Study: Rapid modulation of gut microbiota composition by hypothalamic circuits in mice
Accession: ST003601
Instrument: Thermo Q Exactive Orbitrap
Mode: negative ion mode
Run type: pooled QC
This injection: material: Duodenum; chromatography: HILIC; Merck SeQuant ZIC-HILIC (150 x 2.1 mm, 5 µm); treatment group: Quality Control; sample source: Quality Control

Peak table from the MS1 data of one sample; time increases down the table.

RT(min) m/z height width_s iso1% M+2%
10.57 430.2309 1.9e5 13 - -
10.57 315.1676 1.5e5 19 - -
10.57 194.0257 8.4e4 22 - -
10.57 274.0907 7.4e4 16 - -
10.57 144.9246 6.3e4 22 - -
10.57 223.0465 4.8e4 60 - -
10.57 124.0165 4.5e4 25 - -
10.57 210.0782 4.3e4 13 - -
10.57 156.0314 4.3e4 47 - -
10.62 301.1517 7.6e5 13 - -
10.62 151.0273 6.2e5 141 9 -
10.62 244.1304 6.0e5 13 - -
10.62 258.1458 4.0e5 9 - -
10.62 91.0283 3.2e5 13 - -
10.62 277.0864 2.5e5 16 - -
10.62 147.0309 1.9e5 57 - -
10.62 222.0270 1.4e5 54 - -
10.62 190.0553 1.3e5 54 - -
10.62 178.0520 1.2e5 54 - -
10.62 129.9770 1.0e5 35 - -
10.62 163.0412 9.5e4 83 - -
10.62 88.0046 7.7e4 41 - -
10.62 176.0396 6.4e4 44 - -
10.62 131.0725 5.9e4 60 - -
10.62 200.0937 5.1e4 41 - -
10.62 202.1094 4.5e4 44 - -
10.62 165.0567 4.5e4 35 - -
10.62 283.2644 3.7e4 22 - -
10.62 176.0939 3.5e4 16 - -
10.62 74.0249 3.4e4 41 - -
10.62 199.0729 3.2e4 25 - -
10.62 206.0831 2.9e4 13 - -
10.67 219.0150 2.6e5 51 - -
10.67 218.1038 1.3e5 32 - -
10.67 137.0368 9.1e4 73 - -
10.67 210.0706 6.3e4 38 - -
10.67 157.0378 4.3e4 48 - -
10.67 227.0778 4.0e4 25 - -
10.72 154.0587 3.6e5 64 - -
10.72 203.1043 2.5e5 13 - -
10.72 128.9539 1.9e5 13 - -
10.72 239.0776 1.7e5 57 - -
10.72 174.0999 1.1e5 54 - -
10.72 229.1560 9.7e4 92 - -
10.72 180.0167 5.4e4 28 - -
10.78 548.7651 5.8e5 13 - -
10.78 128.9648 4.1e5 19 - -
10.78 91.0276 3.8e5 96 - -
10.78 632.7294 2.3e5 13 - -
10.78 120.9291 2.2e5 16 - -
10.78 185.0939 1.5e5 38 - -
10.78 128.9994 1.4e5 16 - -
10.78 145.9509 1.4e5 13 - -
10.78 286.8534 1.1e5 13 - -
10.78 384.8402 8.7e4 13 - -
10.78 159.0312 5.5e4 67 - -
10.78 139.0526 4.2e4 54 - -
10.78 532.7912 3.7e4 13 - -
10.83 382.8416 8.0e5 13 - -
10.83 466.8030 3.6e5 13 - -
10.83 172.9866 1.5e5 16 - -
10.83 634.7275 1.4e5 13 - -
10.83 716.6912 1.0e5 13 - -
10.83 196.9477 9.6e4 16 - -
10.88 208.0831 1.7e5 29 - -
10.88 213.0888 3.9e4 16 - -
10.88 231.1356 3.4e4 19 - -
10.94 224.0781 3.9e5 26 - -
10.94 178.0731 8.9e4 35 - -
10.94 194.0677 5.1e4 22 - -
10.94 203.0834 4.0e4 35 - -
10.94 184.0624 3.3e4 35 - -
10.99 125.0057 7.0e5 13 - -
10.99 191.9957 4.6e5 16 - -
10.99 280.2362 4.3e4 42 - -
11.04 163.0259 6.4e5 39 6 -
11.04 91.0275 4.3e5 23 - -
11.04 68.9958 3.3e5 29 - -
11.04 401.1307 1.2e5 10 - -
11.04 206.0674 8.2e4 16 - -
11.04 453.2858 5.9e4 124 - -
11.10 341.1096 7.9e5 13 - -
11.10 130.0522 7.5e5 35 - -
11.10 160.0626 7.3e5 13 - -
11.10 187.9426 5.2e5 16 - -
11.10 98.9499 1.9e5 16 - -
11.10 455.1019 1.5e5 13 - -
11.10 61.9865 1.2e5 10 - -
11.10 186.9347 9.9e4 19 - -
11.10 249.9423 9.1e4 26 - -
11.10 135.9722 7.6e4 29 - -
11.10 332.1466 6.5e4 13 - -
11.10 153.0316 3.4e4 19 - -
11.15 128.9343 6.2e5 23 - -
11.15 345.1783 5.6e5 10 - -
11.15 274.1405 5.5e5 13 - -
11.15 173.0100 5.3e5 13 - -
11.15 122.0593 5.0e5 10 - -
11.15 140.9873 4.6e5 32 - -
11.15 75.0090 4.4e5 147 - -
11.15 232.9314 3.9e5 16 - -
11.15 154.9997 3.6e5 16 - -
11.15 165.0418 3.3e5 19 - -
11.15 500.2469 3.2e5 16 - -
11.15 82.9546 3.0e5 13 - -
11.15 218.9640 2.9e5 16 - -
11.15 175.0257 2.8e5 13 - -
11.15 320.0922 2.6e5 13 - -
11.15 201.1252 2.5e5 80 - -
11.15 119.0493 2.5e5 10 - -
11.15 229.9376 2.4e5 13 - -
11.15 375.1888 2.4e5 19 - -
11.15 172.9588 2.3e5 16 - -
11.15 192.0345 2.1e5 16 - -
11.15 190.0187 1.9e5 16 - -
11.15 77.0288 1.9e5 10 - -
11.15 171.0785 1.8e5 13 - -
11.15 302.0468 1.8e5 10 - -
11.15 203.9373 1.8e5 13 - -
11.15 260.1249 1.6e5 13 - -
11.15 164.0574 1.4e5 19 - -
11.15 686.1446 1.3e5 13 - -
11.15 169.0516 1.3e5 19 - -
11.15 83.0256 1.3e5 35 - -
11.15 84.9518 1.3e5 13 - -
11.15 124.0416 1.2e5 61 - -
11.15 73.0296 1.2e5 16 - -
11.15 72.9933 1.1e5 16 - -
11.15 432.2100 9.9e4 16 - -
11.15 84.0097 9.8e4 13 - -
11.15 130.9312 9.5e4 29 - -
11.15 233.9304 9.1e4 29 - -
11.15 315.1678 9.1e4 26 - -
11.15 177.0348 9.1e4 16 - -
11.15 168.9821 8.7e4 16 - -
11.15 286.1408 8.3e4 19 - -
11.15 372.1887 8.2e4 29 - -
11.15 227.1407 8.0e4 54 - -
11.15 103.0047 7.5e4 32 - -
11.15 63.9926 7.4e4 16 - -
11.15 150.0406 7.3e4 19 - -
11.15 162.0499 7.1e4 61 - -
11.15 126.0210 6.5e4 16 - -
11.15 402.1996 6.4e4 22 - -
11.15 205.0360 6.4e4 92 - -
11.15 267.9527 6.4e4 29 - -
11.15 295.2280 6.3e4 35 - -
11.15 88.0045 6.2e4 35 - -
11.15 142.9997 5.5e4 22 - -
11.15 156.0676 5.0e4 25 - -
11.15 125.0006 4.1e4 26 - -
11.15 145.0882 3.9e4 22 - -
11.15 269.0879 3.2e4 16 - -
11.21 191.0503 7.9e5 10 - -
11.21 237.0884 4.9e5 13 - -
11.21 146.0293 2.4e5 41 - -
11.21 144.0677 1.7e5 35 - -
11.21 158.0833 1.7e5 32 - -
11.21 259.0126 1.4e5 13 - -
11.21 215.1403 1.4e5 16 - -
11.21 256.0497 1.2e5 13 - -
11.21 416.2154 1.0e5 19 - -
11.21 159.0675 7.4e4 29 - -
11.26 214.0243 2.5e5 9 - -
11.31 279.2329 1.8e5 223 - -
11.31 166.0399 1.8e5 13 - -
11.31 229.0056 6.7e4 19 - -
11.31 469.2412 5.7e4 13 - -
11.31 194.0830 5.6e4 73 - -
11.31 210.0705 3.9e4 29 - -
11.36 156.9918 4.3e5 9 - -
11.36 273.0200 2.5e5 38 - -
11.36 133.0104 1.6e5 25 - -
11.36 283.2644 4.9e4 26 - -
11.42 78.9594 7.8e5 13 - -
11.42 146.9672 6.5e5 19 - -
11.42 221.0606 5.7e5 19 - -
11.42 146.0462 5.6e5 16 - -
11.42 187.1096 5.1e5 16 - -
11.42 176.0008 4.5e5 10 - -
11.42 90.9812 3.9e5 45 - -
11.42 178.9736 3.6e5 10 - -
11.42 86.0001 3.1e5 41 - -
11.42 68.9958 3.0e5 38 - -
11.42 190.9294 2.5e5 22 - -
11.42 361.1732 2.5e5 9 - -
11.42 134.8662 1.8e5 19 - -
11.42 182.9976 1.0e5 73 - -
11.42 254.9815 9.3e4 25 - -
11.42 308.0986 8.7e4 19 - -
11.42 304.2363 6.6e4 95 - -
11.42 96.0100 6.4e4 29 - -
11.42 173.0576 5.4e4 95 - -
11.42 183.0053 3.8e4 25 - -
11.47 132.8691 2.9e5 13 - -
11.47 71.0139 2.2e5 48 - -
11.47 136.8644 1.2e5 19 - -
11.47 281.2485 6.3e4 19 - -
11.47 246.9601 6.1e4 29 - -
11.47 160.0448 5.1e4 29 - -
